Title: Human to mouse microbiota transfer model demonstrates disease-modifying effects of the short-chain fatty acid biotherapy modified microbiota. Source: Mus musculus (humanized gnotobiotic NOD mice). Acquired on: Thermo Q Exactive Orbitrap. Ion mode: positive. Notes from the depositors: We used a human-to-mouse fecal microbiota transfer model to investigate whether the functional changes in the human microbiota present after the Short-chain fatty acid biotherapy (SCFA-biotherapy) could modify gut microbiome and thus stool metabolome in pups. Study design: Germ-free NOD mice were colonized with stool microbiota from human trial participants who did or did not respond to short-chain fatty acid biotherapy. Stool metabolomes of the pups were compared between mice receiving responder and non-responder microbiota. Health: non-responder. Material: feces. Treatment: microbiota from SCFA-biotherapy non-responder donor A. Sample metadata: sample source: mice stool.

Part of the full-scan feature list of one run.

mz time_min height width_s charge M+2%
197.0926 5.91 1.2e6 53 - -
324.1081 5.92 1.3e6 66 - -
319.1282 5.92 1.3e6 74 - -
168.0659 5.92 1.1e6 38 - -
236.0924 5.94 3.6e6 89 - -
194.0817 5.94 2.5e6 70 - -
326.1230 5.94 2.5e6 81 - -
264.1234 5.94 1.9e6 61 - -
368.1708 5.94 1.7e6 52 - -
262.1294 5.94 1.7e6 63 - -
265.0976 5.94 1.3e6 17 - -
268.0821 5.94 1.1e6 66 - -
193.0501 5.94 1.0e6 64 - -
390.1551 5.94 1.0e6 27 - -
230.1390 5.94 1.0e6 19 - -
248.0922 5.95 5.1e6 45 - -
281.0917 5.95 2.7e6 66 - -
273.0743 5.95 2.4e6 28 - -
325.1544 5.95 2.2e6 25 - -
328.1387 5.95 2.0e6 74 - -
284.1120 5.97 2.8e6 66 - -
244.1184 5.97 2.6e6 88 - -
269.1136 5.97 2.5e6 53 - -
171.1132 5.97 2.1e6 79 - -
295.1292 5.97 1.9e6 66 - -
234.0768 5.97 1.7e6 99 - -
203.0919 5.97 1.5e6 70 - -
288.0949 5.97 9.9e5 17 - -
296.1129 5.98 3.7e6 88 - -
196.0974 5.98 3.3e6 80 - -
200.0923 5.98 3.3e6 88 - -
222.0767 5.98 2.8e6 58 - -
398.1448 5.98 1.9e6 19 - -
152.0709 5.98 1.8e6 72 - -
276.1450 5.98 1.5e6 76 - -
206.0832 5.98 1.5e6 63 - -
272.0641 6.00 4.9e6 56 - -
283.1417 6.00 3.3e6 57 - -
298.1282 6.00 2.7e6 87 - -
242.1026 6.00 2.6e6 85 - -
262.1076 6.00 1.4e6 76 - -
284.1488 6.00 1.2e6 78 - -
271.0495 6.00 1.2e6 11 - -
255.1341 6.01 2.5e6 79 - -
304.1394 6.01 1.8e6 77 - -
496.3407 6.01 1.2e6 34 - -
241.0704 6.03 3.7e6 63 - -
214.1080 6.03 3.5e6 109 - -
224.0922 6.03 2.2e6 84 - -
270.1338 6.03 2.0e6 89 - -
307.1292 6.03 1.3e6 52 - -
344.1700 6.03 1.3e6 43 - -
300.1437 6.04 2.3e6 78 - -
296.1490 6.04 1.8e6 88 - -
236.1133 6.04 1.2e6 77 - -
196.0610 6.04 1.2e6 67 - -
267.1213 6.04 1.2e6 48 - -
366.1179 6.04 9.9e5 16 - -
417.2027 6.06 4.5e6 82 - -
326.1590 6.06 3.9e6 81 - -
268.1178 6.06 3.2e6 107 - -
140.0708 6.06 2.2e6 68 - -
211.1081 6.06 2.0e6 81 - -
286.1280 6.06 1.9e6 62 - -
302.1235 6.06 1.5e6 70 - -
330.1548 6.06 1.3e6 26 - -
100.0864 6.06 1.3e6 16 - -
104.0707 6.06 1.1e6 73 - -
239.1028 6.06 1.1e6 46 - -
195.0658 6.06 1.0e6 44 - -
186.0766 6.07 4.4e6 82 - -
257.0817 6.07 3.2e6 35 - -
308.1119 6.07 2.6e6 75 - -
130.0865 6.07 2.6e6 50 - -
170.0816 6.07 2.1e6 115 - -
188.0923 6.07 1.9e6 88 - -
141.1137 6.07 1.8e6 95 - -
198.0767 6.07 1.7e6 59 - -
360.1650 6.07 1.7e6 74 - -
356.1340 6.07 1.6e6 41 - -
192.0690 6.07 1.4e6 36 - -
217.0715 6.07 1.1e6 49 - -
215.0920 6.07 1.1e6 49 - -
168.1235 6.07 1.0e6 28 - -
162.0764 6.07 9.9e5 49 - -
235.1080 6.07 9.9e5 55 - -
252.0869 6.09 2.5e6 69 - -
207.0658 6.09 1.7e6 76 - -
368.1336 6.09 1.6e6 31 - -
246.0978 6.09 1.4e6 69 - -
229.0713 6.09 1.0e6 15 - -
235.0605 6.10 3.2e6 79 - -
340.1384 6.10 3.0e6 94 - -
564.1403 6.10 1.8e6 65 - -
276.0872 6.10 1.4e6 49 - -
181.0501 6.10 1.3e6 65 - -
257.1022 6.10 1.0e6 70 - -
292.1397 6.12 1.1e6 25 - -
294.0969 6.13 4.1e6 77 - -
165.0549 6.13 1.9e6 53 - -
383.1537 6.13 1.7e6 59 - -
100.0872 6.13 1.2e6 22 - -
347.1249 6.13 9.9e5 37 - -
473.2141 6.15 1.1e6 15 - -
225.0764 6.17 2.8e6 90 - -
172.0972 6.17 2.5e6 106 - -
312.1435 6.17 2.4e6 102 - -
271.1295 6.17 2.2e6 8 - -
216.0871 6.17 1.5e6 15 - -
129.0548 6.17 1.4e6 40 - -
248.1135 6.17 1.1e6 93 - -
309.0376 6.18 3.6e6 80 - -
273.0860 6.18 3.4e6 87 - -
156.0658 6.20 2.1e6 85 - -
428.1551 6.23 1.4e6 11 - -
343.1580 6.23 1.2e6 27 - -
322.1448 6.23 1.2e6 31 - -
176.0922 6.23 1.1e6 84 - -
100.0822 6.24 1.1e6 16 - -
313.1120 6.26 1.1e6 35 - -
260.1611 6.26 1.1e6 16 - -
185.0814 6.26 9.9e5 26 - -
260.1133 6.29 1.8e6 85 - -
558.4524 6.30 1.3e6 53 - -
100.0685 6.30 1.1e6 17 - -
174.0765 6.32 2.8e6 80 - -
228.0871 6.32 1.7e6 90 - -
327.1563 6.32 1.3e6 44 - -
100.0639 6.33 9.9e5 49 - -
285.1569 6.42 1.4e6 58 - -
338.1397 6.42 1.0e6 51 - -
334.0901 6.45 1.6e6 76 - -
271.1058 6.47 1.3e6 39 - -
370.1493 6.52 2.4e6 73 - -
100.0786 6.52 1.5e6 32 - -
286.0793 6.53 1.1e6 59 - -
294.0669 6.55 4.9e6 85 - -
134.0814 6.55 1.6e6 96 - -
199.1447 6.58 3.5e6 62 - -
192.1388 6.59 1.1e6 106 - -
271.1295 6.61 1.7e6 19 - -
238.1289 6.64 1.6e6 35 - -
130.1593 6.67 1.1e6 98 - -
271.0330 6.67 1.0e6 19 - -
186.0939 6.75 1.5e6 57 - -
452.1541 6.75 1.2e6 51 - -
295.0808 6.78 1.5e6 60 - -
128.9537 6.91 1.1e6 42 - -
182.0795 7.07 4.6e6 68 1 -
276.1961 7.13 1.9e6 62 - -
586.3414 7.33 1.3e6 19 - -
103.0868 7.37 1.8e6 12 - -
119.0818 7.37 1.7e6 9 - -
518.3491 7.41 1.6e6 16 - -
452.3225 7.44 1.6e6 70 - -
144.9825 7.48 3.4e6 15 - -
146.9807 7.48 1.4e6 16 - -
231.1707 7.50 1.9e6 11 - -
623.2826 7.51 1.2e6 11 - -
362.2540 7.53 3.1e6 6 1 -
943.5263 7.53 1.2e6 9 - -
351.1547 7.54 3.0e6 13 - -
510.3284 7.54 1.6e6 11 - -
309.2064 7.54 1.5e6 7 - -
621.3148 7.54 1.3e6 11 - -
446.2743 7.54 1.0e6 5 - -
292.2125 7.54 1.0e6 4 - -
298.1477 7.54 9.9e5 4 - -
945.5059 7.56 4.3e6 7 1 -
293.2118 7.56 1.5e6 5 - -
436.2702 7.56 1.4e6 5 - -
238.0715 7.57 2.9e6 5 - -
524.3722 7.57 2.7e6 8 - -
522.3556 7.57 1.8e6 5 - -
431.2180 7.59 3.4e6 6 - -
701.4941 7.59 3.1e6 8 1 -
422.1446 7.59 9.8e5 5 - -
281.0921 7.60 4.0e6 7 - -
310.0913 7.60 2.8e6 11 - -
424.1613 7.60 1.9e6 7 - -
86.2071 7.60 1.1e6 5 - -
318.0978 7.60 9.9e5 5 - -
243.0871 7.62 4.3e6 10 - -
362.1237 7.62 3.9e6 34 - -
361.1398 7.62 3.3e6 9 - -
322.1274 7.62 3.3e6 22 - -
350.1232 7.62 2.7e6 16 - -
473.2135 7.62 2.6e6 5 - -
334.1284 7.62 2.5e6 6 - -
434.1820 7.62 2.1e6 5 - -
264.0870 7.62 2.1e6 11 - -
396.1289 7.62 2.0e6 31 - -
447.1297 7.62 2.0e6 7 - -
498.3254 7.62 1.7e6 12 - -
377.1918 7.62 1.7e6 14 - -
304.1879 7.62 1.3e6 11 - -
276.0878 7.62 1.3e6 89 - -
597.3640 7.62 1.2e6 8 - -
324.1077 7.62 1.1e6 5 - -
450.1785 7.63 5.2e6 5 1 -
